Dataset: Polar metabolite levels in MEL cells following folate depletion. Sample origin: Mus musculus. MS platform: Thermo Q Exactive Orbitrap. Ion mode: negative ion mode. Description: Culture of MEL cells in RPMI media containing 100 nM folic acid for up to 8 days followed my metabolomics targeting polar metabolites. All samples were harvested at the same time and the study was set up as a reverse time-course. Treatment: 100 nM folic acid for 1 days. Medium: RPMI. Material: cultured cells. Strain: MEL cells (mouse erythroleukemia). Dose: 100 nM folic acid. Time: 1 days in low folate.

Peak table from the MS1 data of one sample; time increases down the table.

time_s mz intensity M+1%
471 132.868 2.9e4 -
471 503.197 2.9e4 -
471 314.031 2.8e4 -
471 93.035 2.6e4 -
474 232.925 1.3e5 -
474 156.943 9.9e4 -
474 105.936 8.9e4 -
474 129.024 8.1e4 -
474 149.046 4.7e4 -
474 234.043 3.7e4 -
474 399.043 2.9e4 -
474 274.982 2.8e4 -
474 206.047 2.8e4 -
474 197.959 2.7e4 -
476 116.960 3.2e5 -
476 381.544 7.0e4 -
476 166.023 5.2e4 -
476 393.537 5.0e4 -
476 433.195 4.8e4 -
476 249.150 4.2e4 -
476 173.082 3.9e4 -
476 221.082 3.9e4 -
476 127.015 3.8e4 -
476 279.234 3.8e4 -
476 340.205 3.1e4 -
476 118.051 2.9e4 -
476 132.030 2.8e4 -
476 137.105 2.8e4 -
476 252.995 2.7e4 -
476 129.059 2.6e4 -
476 96.009 2.2e4 -
478 123.902 2.8e5 -
478 255.033 2.6e5 29
478 248.701 1.3e5 -
478 414.542 1.3e5 -
478 344.036 1.2e5 -
478 94.993 1.1e5 -
478 336.328 1.1e5 -
478 425.059 1.1e5 -
478 830.104 8.2e4 -
478 222.045 7.4e4 -
478 215.013 6.4e4 -
478 245.044 6.2e4 -
478 259.130 5.1e4 -
478 300.040 5.0e4 -
478 167.058 4.8e4 -
478 201.077 3.6e4 -
478 517.213 3.6e4 26
478 173.046 3.3e4 -
478 353.038 3.2e4 -
478 189.041 2.7e4 -
478 410.060 2.4e4 -
481 90.972 3.9e5 -
481 125.901 1.1e5 -
481 259.005 1.0e5 -
481 127.040 5.5e4 -
481 192.973 3.2e4 -
483 129.024 8.8e4 -
483 364.120 7.2e4 -
483 134.047 6.5e4 -
483 194.906 4.9e4 -
483 227.093 4.4e4 -
483 159.067 4.3e4 -
483 163.062 3.6e4 -
483 125.036 3.2e4 -
483 238.128 3.0e4 -
483 184.968 2.9e4 -
483 325.167 2.8e4 -
483 381.091 2.7e4 -
485 390.983 1.1e5 -
485 399.101 8.1e4 -
485 144.007 7.9e4 -
485 87.020 5.6e4 -
485 179.057 5.1e4 -
485 100.041 5.1e4 -
485 190.949 3.0e4 -
485 169.088 3.0e4 -
485 235.171 2.9e4 -
485 314.031 2.7e4 -
488 321.047 2.9e5 -
488 152.981 2.4e5 -
488 156.943 1.0e5 -
488 212.018 9.0e4 -
488 151.997 6.4e4 -
488 379.070 4.5e4 -
488 80.012 4.1e4 -
488 137.987 3.7e4 -
488 138.988 3.4e4 -
488 423.041 2.8e4 -
488 185.119 2.8e4 -
488 144.067 2.7e4 -
490 95.980 3.9e5 -
490 144.976 2.7e5 -
490 366.041 8.9e4 -
490 172.971 8.3e4 -
490 196.075 7.3e4 -
490 188.940 6.5e4 -
490 191.028 6.0e4 -
490 131.072 4.4e4 -
490 120.973 4.1e4 -
490 176.029 4.0e4 -
490 211.035 3.9e4 -
490 211.098 3.8e4 -
490 158.083 3.6e4 -
490 254.221 3.3e4 -
490 118.958 2.8e4 -
490 419.069 2.3e4 -
492 382.064 1.2e5 -
492 168.082 6.3e4 -
492 173.958 6.2e4 -
492 371.976 4.4e4 -
492 408.048 3.7e4 -
492 221.082 3.6e4 -
492 219.035 3.5e4 -
492 204.914 3.4e4 -
492 233.155 3.3e4 -
492 114.952 3.3e4 -
492 129.068 3.0e4 -
492 136.949 2.3e4 -
494 172.958 5.3e5 -
494 171.078 8.8e4 -
494 125.901 7.2e4 -
494 207.035 6.8e4 -
494 143.035 6.6e4 -
494 250.987 6.2e4 -
494 131.018 4.6e4 -
494 86.033 4.3e4 -
494 123.057 3.2e4 -
494 426.071 2.9e4 -
494 191.108 2.9e4 -
494 296.027 2.7e4 -
494 141.093 2.6e4 -
494 242.962 2.6e4 -
497 165.020 5.2e5 -
497 164.039 1.4e5 -
497 170.994 1.2e5 -
497 380.049 8.4e4 -
497 154.948 8.1e4 -
497 130.999 7.7e4 -
497 173.082 6.6e4 -
497 216.033 6.0e4 -
497 399.043 6.0e4 -
497 405.030 5.7e4 -
497 140.966 4.5e4 -
497 231.013 3.1e4 -
499 401.059 4.9e5 -
499 90.972 4.3e5 -
499 111.020 4.2e5 -
499 218.031 3.7e5 -
499 304.116 3.1e5 12
499 243.028 2.6e5 -
499 286.105 1.5e5 -
499 156.944 1.0e5 -
499 243.063 7.3e4 -
499 74.994 7.3e4 -
499 369.009 6.8e4 -
499 216.063 4.5e4 -
499 140.979 4.0e4 -
499 158.083 4.0e4 -
499 166.997 3.8e4 -
499 457.176 3.4e4 -
499 354.962 2.9e4 -
499 269.213 2.8e4 -
501 96.978 2.6e5 -
501 378.099 2.6e5 -
501 133.015 2.5e5 -
501 188.546 1.6e5 -
501 175.013 1.1e5 -
501 337.042 8.8e4 -
501 382.036 8.0e4 -
501 282.253 4.8e4 -
501 121.041 4.6e4 -
501 373.023 4.5e4 -
501 170.053 4.1e4 -
501 162.013 3.9e4 -
501 127.077 3.0e4 -
504 172.002 2.6e5 -
504 181.072 1.7e5 -
504 257.042 9.9e4 -
504 325.042 8.7e4 -
504 402.062 8.0e4 -
504 398.059 7.6e4 -
504 134.047 6.9e4 -
504 113.025 6.5e4 -
504 145.051 4.4e4 -
504 157.051 3.7e4 -
504 133.087 3.3e4 -
504 184.062 3.0e4 -
506 267.026 4.1e5 -
506 123.902 3.3e5 -
506 437.072 3.3e5 -
506 305.046 3.2e5 -
506 435.056 2.4e5 -
506 403.030 2.3e5 -
506 664.121 1.4e5 -
506 342.078 1.3e5 -
506 195.051 1.3e5 -
506 379.017 1.3e5 -
506 370.091 1.0e5 -
506 513.077 7.5e4 -
508 572.083 4.4e5 20
508 363.039 1.6e5 -
508 125.901 1.6e5 -
508 205.000 1.6e5 -
508 349.018 1.2e5 -
508 157.012 8.9e4 -
508 271.950 6.2e4 -
508 207.015 6.0e4 -
508 408.048 5.4e4 -
508 118.023 5.4e4 -
508 127.975 4.6e4 -
508 517.011 2.5e4 -
511 365.054 4.3e5 -
511 303.003 2.8e5 -
511 96.978 2.4e5 -
511 136.864 2.2e5 -
511 128.983 1.7e5 -
511 364.059 1.3e5 -
511 408.060 1.3e5 -
511 406.045 7.7e4 -
511 112.936 5.3e4 -
513 308.068 5.1e5 -
513 195.811 4.7e5 -
513 355.053 4.5e5 -
513 166.976 3.8e5 -
513 199.806 3.8e5 -
513 334.060 3.7e5 -
513 200.021 3.4e5 -
513 352.071 2.6e5 -
513 192.989 2.5e5 -
513 350.055 2.5e5 -
513 252.055 2.2e5 -
513 74.962 1.6e5 -
513 337.059 1.4e5 -
513 169.835 1.2e5 -
513 80.917 7.1e4 -
515 103.004 3.9e5 -
515 317.033 3.8e5 -
515 135.025 2.3e5 -
515 73.030 1.3e5 -
515 134.988 9.3e4 -
515 167.837 9.1e4 -
515 424.078 8.8e4 -
515 134.978 7.8e4 -
517 170.834 4.4e5 -
517 172.831 2.5e5 -
517 226.906 2.4e5 -
517 227.112 2.4e5 -
517 116.983 2.3e5 -
517 269.015 2.2e5 -
517 245.126 2.0e5 -
517 316.982 1.8e5 -
517 238.008 1.8e5 -
517 323.080 1.8e5 -
517 96.966 1.8e5 -
517 348.088 1.7e5 -
517 152.884 1.7e5 -
517 136.892 1.4e5 -
517 108.938 1.4e5 -
520 72.943 5.2e5 -
520 330.920 4.5e5 -
520 168.837 3.2e5 -
520 372.972 2.4e5 -
520 358.127 2.2e5 -
520 312.909 1.9e5 -
520 313.005 1.9e5 -
520 150.887 1.5e5 -
520 293.998 1.2e5 -
520 145.062 1.2e5 -
520 204.016 9.4e4 -
522 246.058 4.2e5 -
522 108.902 3.7e5 -
522 252.942 3.6e5 -
522 96.922 3.1e5 -
522 98.974 2.6e5 -
522 198.955 2.5e5 -
522 154.999 1.9e5 -
522 254.939 1.6e5 -
522 129.893 1.5e5 -
524 326.066 4.7e5 -
524 290.089 3.4e5 -
524 182.988 2.4e5 -
524 110.899 2.2e5 -
524 321.004 1.9e5 -
524 132.955 1.6e5 -
524 508.068 3.9e4 -
527 283.031 3.0e5 -
527 148.864 2.7e5 -
527 232.925 2.3e5 -
527 361.008 2.1e5 -
527 166.015 1.8e5 -
527 120.013 1.7e5 -
527 318.011 1.4e5 -
527 152.036 1.4e5 -
527 211.932 1.0e5 -
527 208.047 8.7e4 -
527 97.002 8.4e4 -
527 96.996 8.2e4 -
529 152.996 4.2e5 -
529 164.012 3.0e5 -
529 288.910 2.8e5 -
529 96.973 2.4e5 -
529 196.986 2.3e5 -
529 98.974 2.3e5 -
529 96.967 2.0e5 -
529 145.051 1.7e5 -
529 183.007 1.7e5 -
529 248.055 1.5e5 -
529 287.912 1.3e5 -
531 130.958 4.8e5 -
531 215.043 3.8e5 -
531 164.840 3.5e5 -
531 209.935 3.4e5 -
531 216.994 3.4e5 -
531 134.046 2.8e5 -
531 152.989 2.1e5 -
531 253.057 2.1e5 -
531 154.993 1.4e5 -
531 127.015 1.3e5 -
531 100.971 1.1e5 -
531 96.938 1.0e5 -
533 211.987 4.8e5 -
533 74.940 4.5e5 -
533 162.843 4.0e5 -
533 103.999 3.8e5 -
533 229.013 2.8e5 -
533 142.051 2.7e5 -
533 188.021 2.2e5 -
533 191.040 2.1e5 -
533 347.076 2.0e5 -
533 329.154 1.9e5 -
533 166.836 1.9e5 -
533 136.034 1.8e5 -
533 207.035 1.5e5 -
533 143.035 1.5e5 -
535 511.103 2.7e4 -
536 212.003 3.5e5 -
536 168.013 3.3e5 -
536 201.052 2.6e5 -
536 226.883 2.6e5 -
536 162.071 2.3e5 -
536 249.110 1.8e5 -
536 217.018 1.5e5 -
536 114.020 1.5e5 -
536 241.030 1.5e5 -
536 199.051 1.3e5 -
536 215.118 1.3e5 -
536 215.137 1.2e5 -
536 182.010 1.1e5 -
536 112.004 8.3e4 -
536 91.745 7.8e4 -
536 164.029 7.2e4 -
538 148.034 5.2e5 -
538 350.032 5.1e5 -
538 664.121 5.0e5 26
538 75.009 4.9e5 -
538 242.008 4.5e5 -
538 116.036 4.4e5 -
538 223.998 4.0e5 -
538 247.005 3.9e5 -
538 352.029 3.1e5 -
538 112.012 2.9e5 -
538 126.904 2.9e5 -
538 766.114 2.7e5 -
538 124.988 2.6e5 -
538 82.954 2.4e5 -
538 208.002 2.3e5 -
538 172.026 2.1e5 -
538 207.015 2.1e5 -
538 158.083 1.9e5 -
538 122.025 1.8e5 -
538 73.030 1.7e5 -
538 130.999 1.6e5 -
538 88.988 1.3e5 -
538 229.109 1.3e5 -
538 84.951 1.0e5 -
538 169.834 9.7e4 -
538 228.879 9.0e4 -
538 88.012 8.0e4 -
538 173.082 8.0e4 -
540 134.865 4.4e5 -
540 227.012 3.9e5 -
540 382.552 3.8e5 -
540 162.840 3.8e5 -
540 160.842 3.6e5 -
540 227.111 3.6e5 -
540 166.044 2.9e5 -
540 396.097 1.9e5 -
540 128.901 1.9e5 -
540 226.886 1.8e5 -
540 182.988 1.5e5 -
540 138.020 1.3e5 -
540 211.084 1.3e5 -
540 187.098 1.2e5 -
542 199.806 4.0e5 -
542 274.982 2.9e5 -
542 316.118 2.3e5 -
542 136.864 2.2e5 -
542 448.124 2.1e5 -
542 357.069 2.0e5 -
